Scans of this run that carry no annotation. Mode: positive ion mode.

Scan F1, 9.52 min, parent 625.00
[89.0599, 3]
[133.0863, 6]
[489.3403, 100]
[490.3438, 23]
[533.3666, 47]
[534.3706, 11]
[549.3400, 4]

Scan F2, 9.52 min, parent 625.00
[89.0601, 5]
[133.0864, 8]
[177.1127, 4]
[371.2283, 4]
[489.3403, 79]
[490.3433, 16]
[511.3851, 4]
[533.3665, 100]
[534.3701, 24]
[535.3749, 4]
[549.3405, 7]

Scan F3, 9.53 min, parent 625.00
[89.0601, 3]
[133.0865, 6]
[371.2282, 3]
[489.3403, 31]
[490.3430, 6]
[511.3852, 3]
[533.3668, 100]
[534.3698, 25]
[535.3734, 4]
[549.3405, 6]
[577.3931, 3]

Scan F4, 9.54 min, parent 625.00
[133.0863, 5]
[489.3402, 4]
[533.3663, 100]
[534.3699, 25]
[535.3742, 4]
[549.3401, 5]
[577.3926, 11]
[578.3960, 3]

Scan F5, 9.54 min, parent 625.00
[133.0861, 5]
[533.3665, 100]
[534.3698, 25]
[535.3734, 4]
[549.3398, 5]
[577.3928, 14]
[578.3961, 4]

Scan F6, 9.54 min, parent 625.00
[133.0863, 6]
[533.3661, 100]
[534.3696, 26]
[535.3729, 4]
[549.3399, 4]
[577.3921, 33]
[578.3961, 9]
[593.3663, 3]

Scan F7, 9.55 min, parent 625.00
[89.0600, 4]
[133.0862, 8]
[177.1124, 4]
[533.3665, 100]
[534.3702, 26]
[535.3724, 4]
[549.3397, 4]
[555.4105, 3]
[572.4372, 3]
[577.3929, 78]
[578.3962, 23]
[579.3964, 4]
[593.3660, 7]

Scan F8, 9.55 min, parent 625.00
[89.0600, 4]
[133.0862, 7]
[177.1124, 3]
[533.3662, 55]
[534.3693, 12]
[555.4111, 3]
[572.4377, 3]
[577.3926, 100]
[578.3962, 28]
[579.3991, 5]
[593.3659, 8]
[621.4185, 6]

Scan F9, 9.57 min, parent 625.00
[133.0861, 5]
[533.3659, 3]
[577.3922, 100]
[578.3959, 28]
[579.3978, 5]
[593.3656, 6]
[621.4182, 23]
[622.4227, 6]

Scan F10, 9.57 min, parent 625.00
[89.0602, 3]
[133.0864, 6]
[177.1127, 3]
[577.3925, 100]
[578.3957, 30]
[579.4005, 5]
[593.3667, 5]
[616.4641, 3]
[621.4188, 48]
[622.4222, 15]

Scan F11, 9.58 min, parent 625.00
[89.0600, 5]
[133.0863, 9]
[177.1126, 4]
[577.3925, 100]
[578.3957, 27]
[579.3991, 4]
[593.3664, 5]
[599.4373, 4]
[616.4642, 6]
[621.4184, 98]
[622.4224, 30]
[623.4249, 6]

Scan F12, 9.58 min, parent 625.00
[89.0600, 3]
[133.0862, 7]
[177.1124, 3]
[577.3931, 47]
[578.3962, 12]
[599.4372, 4]
[616.4641, 6]
[621.4194, 100]
[622.4227, 31]
[623.4263, 6]

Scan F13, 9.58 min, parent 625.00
[133.0863, 6]
[577.3931, 12]
[578.3959, 4]
[599.4372, 3]
[616.4641, 5]
[621.4189, 100]
[622.4227, 30]
[623.4250, 6]

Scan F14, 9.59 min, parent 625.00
[133.0863, 6]
[177.1124, 3]
[577.3929, 7]
[599.4373, 3]
[616.4639, 5]
[621.4190, 100]
[622.4222, 31]
[623.4257, 6]

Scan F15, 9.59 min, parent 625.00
[89.0601, 3]
[133.0863, 7]
[177.1125, 3]
[577.3926, 4]
[616.4637, 4]
[621.4188, 100]
[622.4221, 30]
[623.4247, 6]

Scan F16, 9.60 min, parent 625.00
[89.0599, 4]
[133.0863, 9]
[177.1125, 5]
[616.4636, 4]
[621.4190, 100]
[622.4227, 33]
[623.4245, 5]

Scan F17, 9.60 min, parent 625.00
[89.0601, 6]
[133.0863, 13]
[177.1125, 7]
[427.2097, 5]
[616.4641, 4]
[621.4185, 100]
[622.4220, 29]
[623.4277, 5]

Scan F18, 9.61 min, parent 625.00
[89.0600, 10]
[133.0864, 22]
[141.1640, 3]
[177.1127, 11]
[221.1389, 5]
[311.2950, 3]
[427.2098, 11]
[476.2963, 3]
[503.3070, 5]
[616.4648, 4]
[621.4189, 100]
[622.4222, 28]
[623.4256, 5]

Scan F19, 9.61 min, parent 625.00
[89.0600, 37]
[133.0863, 76]
[141.1642, 11]
[177.1125, 41]
[221.1387, 16]
[265.1647, 9]
[273.2431, 10]
[309.1915, 7]
[421.2332, 8]
[427.2095, 41]
[428.2127, 10]
[449.2880, 14]
[476.2955, 11]
[498.3092, 11]
[503.3068, 17]
[547.3332, 7]
[621.4189, 100]
[622.4223, 30]

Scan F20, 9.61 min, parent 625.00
[89.0598, 47]
[133.0860, 100]
[141.1638, 15]
[177.1122, 55]
[221.1383, 22]
[265.1649, 13]
[273.2424, 13]
[421.2326, 13]
[427.2092, 55]
[428.2125, 14]
[449.2870, 27]
[476.2956, 16]
[498.3080, 19]
[503.3062, 19]
[520.3215, 12]
[547.3325, 14]
[621.4183, 65]
[622.4212, 19]

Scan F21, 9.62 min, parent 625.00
[89.0599, 47]
[133.0862, 100]
[141.1641, 15]
[177.1124, 54]
[221.1384, 23]
[265.1649, 13]
[273.2429, 14]
[421.2334, 13]
[427.2099, 49]
[428.2133, 11]
[449.2877, 33]
[476.2958, 11]
[498.3083, 19]
[503.3069, 14]
[520.3221, 15]
[547.3331, 18]
[569.3147, 11]
[621.4191, 29]

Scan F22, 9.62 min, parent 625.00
[89.0600, 47]
[133.0861, 100]
[141.1640, 15]
[177.1124, 53]
[221.1384, 23]
[265.1649, 13]
[273.2427, 13]
[363.2218, 11]
[421.2332, 11]
[427.2093, 40]
[449.2876, 35]
[498.3085, 20]
[520.3212, 19]
[542.3344, 10]
[547.3321, 19]
[569.3137, 10]
[613.3403, 14]
[621.4185, 15]

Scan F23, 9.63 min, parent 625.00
[89.0600, 47]
[133.0862, 100]
[141.1639, 14]
[177.1125, 57]
[221.1386, 25]
[265.1652, 14]
[273.2430, 14]
[309.1913, 10]
[388.2431, 15]
[427.2094, 34]
[449.2878, 34]
[498.3090, 18]
[520.3219, 23]
[520.8238, 13]
[542.3347, 15]
[547.3325, 18]
[569.3145, 12]
[613.3408, 21]

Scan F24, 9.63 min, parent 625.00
[89.0600, 46]
[133.0863, 100]
[141.1641, 15]
[177.1124, 55]
[221.1385, 24]
[265.1646, 13]
[273.2432, 14]
[385.2341, 12]
[388.2428, 21]
[410.2564, 14]
[427.2093, 33]
[449.2878, 27]
[498.3081, 14]
[520.3213, 24]
[520.8232, 13]
[542.3343, 20]
[547.3330, 15]
[613.3409, 26]

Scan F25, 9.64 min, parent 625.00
[89.0599, 48]
[133.0862, 100]
[141.1643, 14]
[177.1125, 56]
[221.1384, 24]
[265.1651, 15]
[273.2430, 14]
[385.2348, 15]
[388.2435, 26]
[410.2560, 27]
[427.2095, 36]
[449.2876, 18]
[493.3137, 15]
[520.3220, 22]
[542.3348, 23]
[564.3480, 15]
[591.3588, 14]
[613.3409, 32]

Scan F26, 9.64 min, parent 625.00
[89.0599, 47]
[133.0862, 100]
[177.1123, 56]
[221.1384, 25]
[265.1646, 14]
[385.2343, 15]
[388.2426, 25]
[410.2561, 43]
[410.7574, 19]
[427.2093, 40]
[481.2619, 15]
[493.3136, 29]
[520.3215, 18]
[525.2881, 16]
[542.3346, 24]
[564.3477, 18]
[591.3590, 15]
[613.3406, 32]

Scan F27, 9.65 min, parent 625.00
[89.0600, 49]
[133.0862, 100]
[177.1124, 56]
[221.1383, 25]
[273.2430, 14]
[360.3631, 15]
[385.2343, 15]
[388.2433, 24]
[410.2562, 65]
[410.7574, 26]
[427.2095, 50]
[432.2697, 28]
[481.2621, 18]
[493.3139, 48]
[525.2886, 22]
[542.3348, 25]
[564.3477, 22]
[613.3405, 31]

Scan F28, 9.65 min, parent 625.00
[89.0599, 50]
[133.0860, 100]
[177.1122, 55]
[221.1381, 26]
[360.3625, 23]
[407.2477, 19]
[410.2561, 81]
[410.7572, 35]
[427.2094, 58]
[432.2693, 52]
[432.7702, 22]
[481.2621, 22]
[493.3136, 68]
[525.2879, 28]
[542.3347, 22]
[564.3474, 26]
[569.3143, 21]
[613.3401, 27]

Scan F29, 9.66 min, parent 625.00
[89.0599, 51]
[133.0863, 100]
[177.1125, 54]
[221.1382, 25]
[360.3629, 25]
[407.2477, 21]
[410.2562, 85]
[410.7577, 37]
[427.2096, 58]
[432.2692, 84]
[432.7704, 37]
[454.2825, 24]
[481.2623, 23]
[493.3138, 77]
[525.2881, 33]
[564.3480, 25]
[569.3147, 26]
[613.3408, 25]

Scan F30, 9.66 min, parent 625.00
[89.0601, 45]
[133.0861, 84]
[177.1124, 46]
[221.1382, 21]
[360.3626, 19]
[410.2562, 65]
[410.7576, 28]
[427.2095, 48]
[432.2690, 100]
[432.7702, 46]
[454.2822, 40]
[454.7839, 19]
[481.2627, 21]
[493.3138, 65]
[525.2885, 33]
[569.3148, 29]
[586.3608, 19]
[613.3406, 21]

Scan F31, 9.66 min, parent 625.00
[89.0599, 37]
[133.0861, 68]
[177.1121, 37]
[221.1378, 17]
[410.2561, 45]
[410.7574, 18]
[427.2094, 33]
[429.2603, 16]
[432.2694, 100]
[432.7704, 48]
[454.2820, 61]
[454.7840, 29]
[481.2619, 17]
[493.3134, 45]
[525.2878, 30]
[537.3398, 21]
[569.3140, 30]
[613.3402, 20]

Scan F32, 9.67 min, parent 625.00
[89.0601, 35]
[133.0863, 65]
[177.1126, 35]
[221.1386, 16]
[410.2560, 27]
[427.2097, 24]
[429.2606, 16]
[432.2699, 100]
[432.7707, 50]
[454.2825, 91]
[454.7842, 45]
[476.2954, 28]
[481.2622, 16]
[493.3142, 30]
[525.2884, 29]
[537.3401, 35]
[569.3148, 33]
[613.3411, 23]

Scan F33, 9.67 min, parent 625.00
[89.0600, 31]
[133.0862, 54]
[177.1126, 30]
[410.2558, 14]
[427.2095, 14]
[429.2605, 13]
[432.2694, 80]
[432.7705, 40]
[454.2826, 100]
[454.7841, 54]
[455.2857, 15]
[476.2954, 46]
[476.7978, 24]
[493.3137, 15]
[525.2883, 25]
[537.3402, 43]
[569.3145, 31]
[613.3406, 24]

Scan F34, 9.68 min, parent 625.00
[89.0600, 28]
[133.0863, 49]
[177.1124, 26]
[221.1385, 11]
[432.2696, 58]
[432.7708, 27]
[451.2740, 14]
[454.2831, 100]
[454.7842, 55]
[455.2858, 15]
[476.2956, 69]
[476.7976, 34]
[498.3083, 18]
[525.2885, 21]
[537.3401, 48]
[538.3431, 13]
[569.3149, 29]
[613.3409, 25]

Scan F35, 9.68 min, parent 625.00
[89.0600, 23]
[133.0862, 39]
[177.1125, 20]
[432.2696, 33]
[432.7708, 14]
[451.2740, 11]
[454.2818, 100]
[454.7836, 46]
[455.2843, 11]
[476.2958, 77]
[476.7977, 41]
[477.2999, 12]
[498.3085, 29]
[498.8108, 15]
[525.2885, 16]
[537.3401, 40]
[569.3146, 23]
[613.3411, 22]

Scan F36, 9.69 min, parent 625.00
[89.0600, 24]
[133.0862, 41]
[177.1124, 21]
[432.2692, 20]
[454.2814, 100]
[454.7847, 49]
[455.2855, 13]
[476.2948, 95]
[476.7964, 52]
[477.2990, 14]
[498.3082, 53]
[498.8104, 28]
[520.3217, 13]
[525.2880, 15]
[537.3398, 37]
[569.3144, 24]
[581.3655, 16]
[613.3403, 25]

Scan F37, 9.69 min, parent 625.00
[89.0599, 21]
[133.0862, 35]
[177.1124, 19]
[454.2822, 54]
[454.7842, 28]
[476.2947, 100]
[476.7968, 52]
[477.2988, 13]
[498.3083, 69]
[498.8102, 37]
[499.3119, 11]
[520.3215, 23]
[520.8232, 12]
[525.2882, 11]
[537.3398, 24]
[569.3143, 19]
[581.3657, 23]
[613.3404, 23]

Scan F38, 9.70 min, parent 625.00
[89.0600, 19]
[133.0863, 31]
[177.1125, 16]
[454.2826, 33]
[454.7844, 16]
[473.2874, 9]
[476.2952, 100]
[476.7968, 42]
[477.2989, 13]
[498.3087, 72]
[498.8102, 33]
[499.3127, 12]
[520.3218, 36]
[520.8235, 20]
[537.3401, 13]
[569.3149, 15]
[581.3666, 26]
[613.3411, 20]

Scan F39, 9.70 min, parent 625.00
[89.0599, 20]
[133.0863, 33]
[177.1125, 17]
[454.2826, 20]
[476.2948, 100]
[476.7975, 47]
[477.3011, 15]
[498.3080, 99]
[498.8100, 49]
[499.3097, 13]
[520.3217, 60]
[520.8236, 33]
[542.3349, 18]
[542.8367, 10]
[569.3150, 15]
[581.3665, 33]
[582.3701, 10]
[613.3409, 20]

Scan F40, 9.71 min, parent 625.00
[89.0599, 17]
[133.0860, 28]
[177.1123, 15]
[383.2040, 12]
[454.2820, 9]
[476.2951, 48]
[476.7975, 25]
[498.3079, 100]
[498.8100, 47]
[499.3112, 15]
[520.3207, 58]
[520.8229, 32]
[542.3344, 29]
[542.8359, 16]
[569.3143, 11]
[581.3658, 28]
[582.3693, 8]
[613.3406, 16]

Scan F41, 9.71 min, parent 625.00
[89.0601, 17]
[133.0861, 28]
[177.1124, 15]
[383.2042, 21]
[476.2953, 31]
[476.7975, 15]
[498.3084, 100]
[498.8105, 48]
[499.3118, 14]
[520.3215, 83]
[520.8243, 42]
[521.3246, 13]
[542.3345, 47]
[542.8362, 26]
[564.3477, 14]
[569.3148, 9]
[581.3659, 24]
[613.3405, 14]

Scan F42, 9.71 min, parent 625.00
[89.0600, 18]
[133.0863, 30]
[177.1125, 16]
[383.2048, 39]
[476.2961, 18]
[498.3090, 66]
[498.8110, 36]
[499.3127, 10]
[520.3210, 100]
[520.8227, 49]
[521.3264, 15]
[542.3350, 69]
[542.8363, 39]
[543.3380, 13]
[564.3480, 27]
[564.8499, 16]
[581.3666, 19]
[613.3412, 14]

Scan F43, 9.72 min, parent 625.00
[89.0601, 17]
[133.0864, 28]
[177.1125, 14]
[383.2049, 51]
[384.2081, 11]
[498.3090, 40]
[498.8109, 20]
[520.3214, 100]
[520.8234, 48]
[521.3238, 13]
[542.3340, 70]
[542.8352, 37]
[543.3375, 12]
[564.3480, 39]
[564.8500, 22]
[581.3667, 11]
[586.3609, 12]
[613.3410, 10]

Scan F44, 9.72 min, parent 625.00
[89.0601, 20]
[133.0863, 34]
[177.1127, 18]
[383.2046, 78]
[384.2085, 14]
[498.3090, 27]
[498.8109, 13]
[520.3223, 74]
[520.8237, 41]
[521.3256, 12]
[542.3345, 100]
[542.8361, 55]
[543.3385, 17]
[564.3482, 64]
[564.8499, 37]
[565.3510, 12]
[586.3610, 25]
[586.8635, 15]

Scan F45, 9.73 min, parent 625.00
[89.0601, 16]
[133.0862, 28]
[177.1123, 14]
[327.1418, 12]
[383.2043, 100]
[384.2079, 17]
[498.3087, 11]
[520.3217, 44]
[520.8233, 23]
[542.3348, 93]
[542.8358, 47]
[543.3381, 15]
[564.3477, 63]
[564.8494, 38]
[565.3505, 13]
[586.3607, 32]
[586.8628, 20]
[608.3742, 11]

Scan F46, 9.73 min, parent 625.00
[89.0598, 11]
[133.0862, 20]
[177.1125, 11]
[327.1417, 10]
[383.2046, 100]
[384.2082, 17]
[520.3218, 19]
[520.8236, 10]
[542.3348, 45]
[542.8361, 25]
[543.3376, 8]
[564.3477, 51]
[564.8494, 31]
[565.3505, 10]
[586.3607, 34]
[586.8624, 20]
[608.3740, 14]
[608.8759, 9]

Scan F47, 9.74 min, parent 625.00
[89.0601, 10]
[133.0863, 17]
[177.1125, 9]
[327.1420, 8]
[383.2045, 100]
[384.2084, 17]
[520.3220, 9]
[542.3349, 28]
[542.8365, 15]
[543.3376, 5]
[564.3480, 42]
[564.8497, 25]
[565.3509, 8]
[586.3610, 36]
[586.8629, 22]
[587.3644, 7]
[608.3740, 19]
[608.8760, 11]

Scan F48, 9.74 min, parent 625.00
[89.0600, 10]
[133.0862, 17]
[177.1123, 9]
[327.1417, 8]
[383.2045, 100]
[384.2072, 17]
[520.3218, 5]
[542.3346, 19]
[542.8362, 10]
[564.3475, 38]
[564.8495, 22]
[565.3508, 7]
[586.3607, 41]
[586.8625, 25]
[587.3643, 9]
[608.3738, 28]
[608.8754, 17]
[609.3776, 6]

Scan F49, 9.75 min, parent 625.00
[89.0601, 11]
[133.0863, 20]
[177.1126, 11]
[221.1386, 5]
[327.1420, 7]
[383.2045, 100]
[384.2069, 18]
[542.3350, 14]
[542.8368, 7]
[564.3480, 36]
[564.8495, 20]
[565.3506, 7]
[586.3610, 50]
[586.8627, 31]
[587.3645, 11]
[608.3741, 43]
[608.8761, 27]
[609.3780, 10]

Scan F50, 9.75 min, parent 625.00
[89.0599, 22]
[133.0863, 41]
[144.0771, 10]
[166.0903, 10]
[177.1126, 22]
[221.1387, 10]
[383.2054, 92]
[384.2082, 22]
[542.3353, 15]
[564.3481, 51]
[564.8499, 29]
[565.3506, 10]
[586.3614, 93]
[586.8631, 57]
[587.3647, 20]
[608.3742, 100]
[608.8763, 65]
[609.3780, 23]

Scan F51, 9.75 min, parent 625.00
[89.0601, 18]
[133.0863, 33]
[144.0772, 9]
[166.0903, 8]
[177.1127, 18]
[221.1387, 9]
[228.2330, 8]
[383.2050, 54]
[384.2079, 11]
[564.3485, 27]
[564.8502, 15]
[586.3613, 65]
[586.8633, 40]
[587.3651, 13]
[608.3741, 100]
[608.8759, 63]
[609.3759, 20]
[616.3608, 8]

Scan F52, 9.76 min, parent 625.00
[89.0600, 22]
[133.0863, 40]
[144.0771, 11]
[166.0903, 11]
[177.1126, 23]
[188.1036, 10]
[221.1388, 11]
[228.2330, 11]
[383.2047, 37]
[564.3482, 19]
[564.8500, 11]
[586.3611, 58]
[586.8629, 35]
[587.3651, 12]
[608.3743, 100]
[608.8761, 64]
[609.3777, 23]
[616.3602, 9]

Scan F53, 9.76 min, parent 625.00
[89.0601, 27]
[133.0863, 50]
[144.0772, 13]
[166.0903, 13]
[177.1126, 28]
[188.1034, 13]
[210.1166, 10]
[221.1388, 14]
[228.2330, 14]
[383.2047, 22]
[564.3481, 13]
[586.3616, 45]
[586.8632, 27]
[587.3649, 9]
[608.3746, 100]
[608.8765, 63]
[609.3784, 23]
[616.3604, 9]

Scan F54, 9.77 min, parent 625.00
[89.0601, 38]
[133.0863, 71]
[144.0771, 19]
[166.0901, 19]
[177.1126, 40]
[188.1034, 19]
[210.1165, 15]
[221.1388, 20]
[228.2331, 18]
[232.1297, 13]
[383.2047, 14]
[586.3613, 36]
[586.8627, 21]
[608.3743, 100]
[608.8761, 63]
[609.3781, 22]

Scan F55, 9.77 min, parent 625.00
[89.0600, 55]
[133.0862, 100]
[144.0772, 27]
[166.0901, 28]
[177.1127, 58]
[188.1034, 26]
[210.1167, 22]
[221.1389, 29]
[228.2332, 18]
[232.1295, 17]
[586.3611, 29]
[586.8629, 17]
[608.3746, 89]
[608.8763, 53]
[609.3778, 19]

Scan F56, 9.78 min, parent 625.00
[89.0600, 56]
[133.0863, 100]
[144.0773, 27]
[166.0904, 29]
[177.1126, 58]
[188.1034, 26]
[210.1169, 23]
[221.1388, 30]
[232.1301, 19]
[471.9480, 18]
[586.3609, 16]
[608.3751, 53]
[608.8764, 32]

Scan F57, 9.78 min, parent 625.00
[89.0600, 54]
[133.0861, 100]
[144.0770, 28]
[166.0900, 28]
[177.1124, 58]
[188.1033, 27]
[210.1166, 22]
[221.1387, 30]
[232.1295, 18]
[471.9471, 22]
[486.9572, 21]
[501.2976, 24]
[608.3736, 29]
[608.8755, 18]

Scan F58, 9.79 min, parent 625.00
[89.0600, 55]
[133.0863, 100]
[144.0773, 30]
[166.0903, 29]
[177.1125, 57]
[188.1035, 28]
[210.1167, 22]
[221.1385, 30]
[232.1295, 19]
[471.9471, 22]
[486.9575, 26]
[501.2983, 37]
[515.9734, 29]
[516.3059, 25]
[530.6489, 18]
[608.3741, 19]

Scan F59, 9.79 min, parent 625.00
[89.0600, 54]
[133.0861, 100]
[144.0770, 30]
[166.0901, 29]
[177.1124, 58]
[188.1032, 28]
[210.1161, 23]
[221.1381, 30]
[471.9465, 19]
[486.9561, 27]
[501.2975, 47]
[515.9728, 44]
[516.3058, 38]
[530.6479, 31]
[530.9821, 26]
[545.3242, 20]

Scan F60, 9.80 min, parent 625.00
[89.0601, 56]
[133.0862, 100]
[144.0771, 29]
[166.0901, 31]
[177.1124, 57]
[188.1035, 29]
[210.1162, 23]
[221.1384, 29]
[232.1296, 21]
[486.9567, 25]
[501.2973, 57]
[515.9727, 61]
[516.3058, 51]
[530.6479, 51]
[530.9825, 40]
[545.3236, 38]
[545.6573, 29]
[560.3271, 24]

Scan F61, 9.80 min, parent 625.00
[89.0600, 55]
[133.0862, 100]
[144.0771, 31]
[166.0900, 32]
[177.1123, 57]
[188.1032, 30]
[221.1383, 29]
[501.2970, 59]
[515.9731, 72]
[516.3068, 63]
[530.6481, 77]
[530.9827, 63]
[531.3174, 29]
[545.3237, 62]
[545.6581, 54]
[545.9928, 25]
[559.9991, 43]
[560.3306, 40]

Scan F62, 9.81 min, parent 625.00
[89.0598, 53]
[133.0863, 100]
[144.0769, 33]
[177.1122, 57]
[188.1030, 31]
[501.2942, 58]
[515.9728, 81]
[516.3060, 63]
[530.6481, 96]
[530.9823, 77]
[531.3167, 34]
[545.3236, 91]
[545.6578, 73]
[545.9923, 36]
[559.9988, 69]
[560.3319, 62]
[574.6743, 43]
[575.0095, 37]

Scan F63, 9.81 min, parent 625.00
[89.0599, 49]
[133.0863, 92]
[177.1123, 53]
[501.2816, 56]
[515.9731, 64]
[516.3058, 52]
[530.6489, 93]
[530.9827, 73]
[545.3235, 100]
[545.6580, 85]
[545.9923, 39]
[559.9991, 89]
[560.3323, 78]
[560.6673, 35]
[574.6744, 67]
[575.0092, 56]
[589.3497, 41]
[589.6841, 37]

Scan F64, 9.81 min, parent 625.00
[89.0600, 43]
[133.0864, 76]
[177.1125, 44]
[371.1635, 42]
[501.2678, 100]
[515.9734, 43]
[530.6492, 70]
[530.9828, 54]
[545.3238, 90]
[545.6581, 72]
[559.9998, 94]
[560.3342, 86]
[560.6687, 38]
[574.6754, 80]
[575.0094, 68]
[589.3503, 56]
[589.6851, 49]
[604.3558, 40]

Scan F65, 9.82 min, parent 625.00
[89.0600, 25]
[133.0866, 45]
[177.1127, 25]
[371.1629, 34]
[501.2630, 100]
[502.2658, 29]
[515.2622, 36]
[530.6491, 32]
[545.3208, 51]
[545.6586, 38]
[559.9989, 56]
[560.3333, 47]
[574.6749, 58]
[575.0089, 48]
[589.3500, 47]
[589.6844, 41]
[604.0251, 33]
[604.3572, 33]

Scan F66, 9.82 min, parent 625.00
[133.0865, 29]
[371.1635, 35]
[501.2621, 100]
[502.2650, 29]
[515.2620, 43]
[545.3105, 40]
[545.6579, 18]
[559.9988, 30]
[560.3344, 29]
[574.6743, 35]
[575.0090, 30]
[575.3439, 17]
[589.3500, 34]
[589.6835, 31]
[604.0252, 27]
[604.3564, 27]
[618.6992, 18]
[619.0345, 17]

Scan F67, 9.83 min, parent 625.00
[133.0866, 23]
[371.1630, 40]
[411.0944, 18]
[501.2619, 100]
[502.2646, 30]
[515.2617, 59]
[545.2922, 70]
[546.2924, 21]
[559.9990, 18]
[560.3325, 17]
[574.6743, 25]
[575.0086, 20]
[589.3484, 28]
[589.6844, 23]
[604.0245, 24]
[604.3582, 22]
[618.7000, 17]
[619.0345, 17]

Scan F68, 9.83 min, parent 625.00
[133.0866, 13]
[365.1467, 13]
[371.1633, 34]
[411.0940, 16]
[427.2099, 10]
[457.2355, 13]
[501.2618, 58]
[502.2648, 17]
[515.2616, 46]
[516.2659, 12]
[545.2886, 100]
[546.2918, 33]
[574.6742, 10]
[589.3484, 13]
[604.0244, 12]
[604.3582, 11]
[618.7000, 10]
[619.0348, 10]

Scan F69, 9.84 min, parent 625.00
[105.0707, 6]
[133.0868, 7]
[172.1701, 4]
[201.0471, 4]
[279.0947, 5]
[315.1806, 5]
[365.1471, 9]
[371.1628, 23]
[411.0939, 12]
[427.2090, 6]
[457.2359, 15]
[501.2616, 22]
[502.2646, 7]
[515.2622, 26]
[516.2668, 7]
[545.2881, 100]
[546.2910, 32]
[547.2942, 6]

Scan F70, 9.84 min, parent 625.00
[105.0702, 5]
[133.0865, 5]
[172.1702, 5]
[315.1805, 4]
[365.1468, 7]
[371.1632, 18]
[411.0941, 9]
[419.2441, 4]
[427.2096, 4]
[457.2354, 17]
[458.2390, 5]
[501.2620, 10]
[515.2621, 17]
[516.2658, 4]
[545.2878, 100]
[546.2908, 32]
[547.2937, 6]
[589.3163, 10]

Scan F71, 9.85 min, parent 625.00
[105.0699, 5]
[133.0867, 4]
[172.1698, 6]
[315.1805, 5]
[365.1461, 7]
[371.1631, 17]
[411.0937, 7]
[419.2440, 4]
[457.2357, 19]
[458.2385, 5]
[501.2619, 7]
[515.2617, 11]
[545.2877, 100]
[546.2910, 32]
[547.2939, 6]
[561.2639, 3]
[589.3151, 21]
[590.3184, 7]

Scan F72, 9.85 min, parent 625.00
[105.0703, 5]
[133.0867, 4]
[172.1699, 7]
[315.1809, 6]
[365.1462, 7]
[371.1632, 18]
[411.0944, 6]
[419.2446, 4]
[457.2353, 20]
[458.2391, 6]
[501.2614, 9]
[515.2624, 10]
[545.2875, 100]
[546.2909, 32]
[547.2938, 7]
[561.2623, 3]
[589.3140, 43]
[590.3175, 15]

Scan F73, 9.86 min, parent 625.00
[105.0699, 7]
[133.0869, 6]
[172.1705, 8]
[315.1804, 5]
[365.1459, 9]
[371.1633, 24]
[411.0942, 7]
[457.2354, 24]
[458.2383, 6]
[501.2622, 21]
[502.2652, 6]
[515.2617, 10]
[545.2877, 100]
[546.2908, 33]
[547.2939, 6]
[589.3137, 96]
[590.3176, 34]
[591.3209, 7]

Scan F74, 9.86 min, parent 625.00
[105.0703, 6]
[133.0865, 4]
[172.1703, 4]
[365.1466, 6]
[371.1631, 17]
[411.0939, 3]
[457.2350, 11]
[458.2396, 3]
[501.2615, 24]
[502.2656, 7]
[515.2621, 6]
[545.2876, 47]
[546.2912, 15]
[589.3137, 100]
[589.5593, 3]
[590.3174, 35]
[591.3212, 8]

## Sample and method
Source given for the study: cover crops
Study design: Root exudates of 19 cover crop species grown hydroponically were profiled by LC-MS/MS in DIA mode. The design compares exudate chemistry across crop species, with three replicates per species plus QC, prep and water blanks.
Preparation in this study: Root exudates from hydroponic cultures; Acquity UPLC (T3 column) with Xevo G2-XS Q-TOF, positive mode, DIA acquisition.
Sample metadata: material: root exudate; method: UPLC T3 column, positive mode, Q-TOF DIA; setting: hydroponic
Study: CoverCrop RootExudates LCMS/MS DIA
